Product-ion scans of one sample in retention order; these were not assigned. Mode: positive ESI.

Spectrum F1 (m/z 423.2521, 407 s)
+++ (50-100%): m/z 173.011,174.990,177.006,189.006,203.021
++ (10-50%): m/z 80.948,116.972,145.016,158.995,165.091,167.037,181.052,187.027,191.021,195.068,199.026,200.021,209.083,212.022,213.042,214.037,217.037,223.099,226.037,237.115,341.198,359.209,377.220

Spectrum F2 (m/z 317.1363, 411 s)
+++ (50-100%): m/z 219.990,238.001,282.316,317.134
++ (10-50%): m/z 161.970,163.965,196.975,214.985,251.866,253.037,253.862,256.263,261.017,271.047,271.871,276.053,294.064
+ (0-10%): m/z 80.949,131.000,184.986,186.981,220.994,239.004,245.079,269.873,274.882,276.879,292.913

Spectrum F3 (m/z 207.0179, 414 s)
+++ (50-100%): m/z 115.964
++ (10-50%): m/z 133.975,184.002
+ (0-10%): m/z 156.991,165.991

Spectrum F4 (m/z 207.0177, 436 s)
+++ (50-100%): m/z 115.964
++ (10-50%): m/z 133.975,156.991,184.002
+ (0-10%): m/z 165.991

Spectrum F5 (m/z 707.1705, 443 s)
+++ (50-100%): m/z 184.074,707.169
++ (10-50%): m/z 73.029,91.058,361.026
+ (0-10%): m/z 80.948,82.946,86.097,89.060,90.977,93.055,98.109,114.073,167.056,185.077,223.064,287.009,291.232,299.063,300.063,301.059,357.069,358.066,362.027,363.027,371.164,495.264,512.494

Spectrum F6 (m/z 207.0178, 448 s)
+++ (50-100%): m/z 115.964
++ (10-50%): m/z 133.975,156.991,184.002
+ (0-10%): m/z 165.991

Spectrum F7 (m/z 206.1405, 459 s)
+++ (50-100%): m/z 115.964,133.975
++ (10-50%): m/z 113.964,131.974,156.991,184.002
+ (0-10%): m/z 149.023,154.990,165.991,206.140

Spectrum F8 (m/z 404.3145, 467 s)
+++ (50-100%): m/z 336.803,358.308,359.818
++ (10-50%): m/z 285.815,309.816,318.792,328.014,354.813,359.311,404.320
+ (0-10%): m/z 80.949,89.060,90.977,219.876,269.876,291.806,308.808,326.817,326.845,332.832,337.805,350.816,360.324,360.824,377.830,381.800,382.832,400.845

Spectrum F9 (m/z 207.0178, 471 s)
+++ (50-100%): m/z 115.964,133.975
++ (10-50%): m/z 156.991,184.002
+ (0-10%): m/z 165.991

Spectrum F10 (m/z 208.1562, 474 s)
+++ (50-100%): m/z 115.964,133.975
++ (10-50%): m/z 117.960,135.970,156.991,184.002
+ (0-10%): m/z 129.980,158.986,165.991,185.997

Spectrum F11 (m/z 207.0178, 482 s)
+++ (50-100%): m/z 115.964,133.975
++ (10-50%): m/z 156.991,184.002
+ (0-10%): m/z 165.991

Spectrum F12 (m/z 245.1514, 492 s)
+++ (50-100%): m/z 245.151
++ (10-50%): m/z 95.061,97.077,107.967,109.076,110.072,111.092,112.087,122.072,124.087,134.071,136.087,137.082,148.087,150.102,151.098,161.082,162.102,163.098,175.098,177.113,187.098,201.114,202.109,203.105,203.129,204.125,228.125

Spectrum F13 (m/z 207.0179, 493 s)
+++ (50-100%): m/z 115.964,133.975
++ (10-50%): m/z 156.991,184.002
+ (0-10%): m/z 129.980,165.114,165.991

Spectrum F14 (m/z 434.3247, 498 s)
+++ (50-100%): m/z 388.318
++ (10-50%): m/z 80.949,90.977,388.358,389.320,434.322
+ (0-10%): m/z 71.983,82.945,89.060,150.102,158.964,351.251,388.280,389.280,389.361,393.298

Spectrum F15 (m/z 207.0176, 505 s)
+++ (50-100%): m/z 115.964,133.975
++ (10-50%): m/z 156.991,184.002
+ (0-10%): m/z 129.980,165.114,165.991

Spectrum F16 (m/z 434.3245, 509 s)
+++ (50-100%): m/z 388.318
++ (10-50%): m/z 80.948,82.946,90.977,158.964,388.358,389.322,434.322
+ (0-10%): m/z 161.019,351.251,388.280,389.281,389.360

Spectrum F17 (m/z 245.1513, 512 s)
+++ (50-100%): m/z 95.061,107.967,109.076,110.072,112.087,122.071,134.071,136.087,137.082,148.087,161.082,162.102,163.098,187.098,201.113,202.109,203.129,204.124,228.125
++ (10-50%): m/z 97.076,111.092,124.087,149.082,150.102,151.098,175.098,177.113,203.105

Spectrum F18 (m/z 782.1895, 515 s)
+++ (50-100%): m/z 184.074
++ (10-50%): m/z 185.077,782.189
+ (0-10%): m/z 86.097,146.982

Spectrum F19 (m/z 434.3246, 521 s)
+++ (50-100%): m/z 90.977,388.318,388.357
++ (10-50%): m/z 80.948,82.946,351.250,389.317,389.368,434.325
+ (0-10%): m/z 71.983,85.102,89.060,98.985,109.102,112.087,158.964,161.019,188.022,217.081,342.315,365.172,388.280

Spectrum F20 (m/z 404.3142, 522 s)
+++ (50-100%): m/z 336.803,358.308
++ (10-50%): m/z 90.977,285.815,318.792,328.014,354.814,359.311,359.818,404.316
+ (0-10%): m/z 80.949,98.106,132.987,184.889,200.863,219.875,269.875,296.041,309.815,326.815,326.847,332.831,337.806,350.818,360.325,382.831

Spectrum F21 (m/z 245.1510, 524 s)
+++ (50-100%): m/z 245.151
++ (10-50%): m/z 95.061,97.076,107.967,109.076,110.072,111.092,112.087,122.071,124.087,134.071,136.087,137.082,148.087,149.082,150.103,151.098,161.082,162.102,163.098,175.098,177.113,187.098,201.113,202.109,203.129,204.124,228.125

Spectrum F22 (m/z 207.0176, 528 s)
+++ (50-100%): m/z 115.964,133.975
++ (10-50%): m/z 156.991,184.002
+ (0-10%): m/z 112.087,129.980,148.087,150.102,165.113,165.991,189.113

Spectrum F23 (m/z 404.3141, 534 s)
+++ (50-100%): m/z 336.803,358.308
++ (10-50%): m/z 80.948,90.977,285.816,309.815,318.793,328.014,354.813,359.312,359.818,404.317
+ (0-10%): m/z 62.982,71.983,82.945,98.104,112.087,132.988,200.862,308.808,326.815,332.832,349.833,350.818,360.324,360.820,377.829,381.800

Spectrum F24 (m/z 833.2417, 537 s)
+++ (50-100%): m/z 184.073
++ (10-50%): m/z 91.058,239.095,299.062
+ (0-10%): m/z 86.097,114.074,167.055,185.077,225.043,285.009,300.062,355.070,359.028

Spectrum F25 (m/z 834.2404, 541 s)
+++ (50-100%): m/z 184.073
++ (10-50%): m/z 91.058,114.074,167.056,185.077,225.043,239.095,285.009,299.062,300.062,355.070,356.071,359.029
+ (0-10%): m/z 73.047,86.097,149.045,168.056,226.042,240.095,241.093,286.011,301.060,303.020,344.976,357.068,360.029,361.026,373.080

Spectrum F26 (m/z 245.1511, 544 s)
+++ (50-100%): m/z 245.155
++ (10-50%): m/z 95.061,97.076,107.967,109.076,110.072,112.087,122.072,124.087,134.071,136.087,137.082,148.087,149.082,150.102,151.098,161.082,162.102,163.098,175.098,177.113,187.098,201.113,202.109,203.105,203.129,204.124,228.125

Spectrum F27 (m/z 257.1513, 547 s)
+++ (50-100%): m/z 110.072,175.098,214.110,215.105,216.126,257.152
++ (10-50%): m/z 81.046,95.061,97.076,109.076,120.987,122.072,134.071,136.087,137.082,148.087,149.082,161.082,163.098,173.082,174.103,176.093,189.114,190.109,199.097,215.129,230.140,240.125

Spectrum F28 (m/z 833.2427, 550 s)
+++ (50-100%): m/z 91.058,184.073,239.095,299.062
++ (10-50%): m/z 114.074,167.056,225.043,240.096,285.010,300.062,303.021,344.976,355.070,356.071,359.028
+ (0-10%): m/z 73.047,86.097,149.045,185.077,221.084,268.979,286.010,301.060,357.069,360.029,373.081,415.038,418.994

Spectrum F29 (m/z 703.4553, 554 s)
+++ (50-100%): m/z 703.455
++ (10-50%): m/z 184.074
+ (0-10%): m/z 86.097,90.977,91.058,98.106,158.964,219.174,226.951,419.183

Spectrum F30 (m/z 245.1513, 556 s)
+++ (50-100%): m/z 245.155
++ (10-50%): m/z 95.061,97.077,107.967,109.076,110.072,112.087,122.072,124.087,134.071,136.087,137.082,148.087,149.082,150.102,151.098,161.082,162.102,163.098,175.098,177.114,187.098,201.114,202.109,203.105,203.129,204.124,228.125

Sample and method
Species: Mus musculus
Instrument: Q Exactive Plus
Run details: strain: Neuro-2a; treatment: acetamiprid; material: cells
Title: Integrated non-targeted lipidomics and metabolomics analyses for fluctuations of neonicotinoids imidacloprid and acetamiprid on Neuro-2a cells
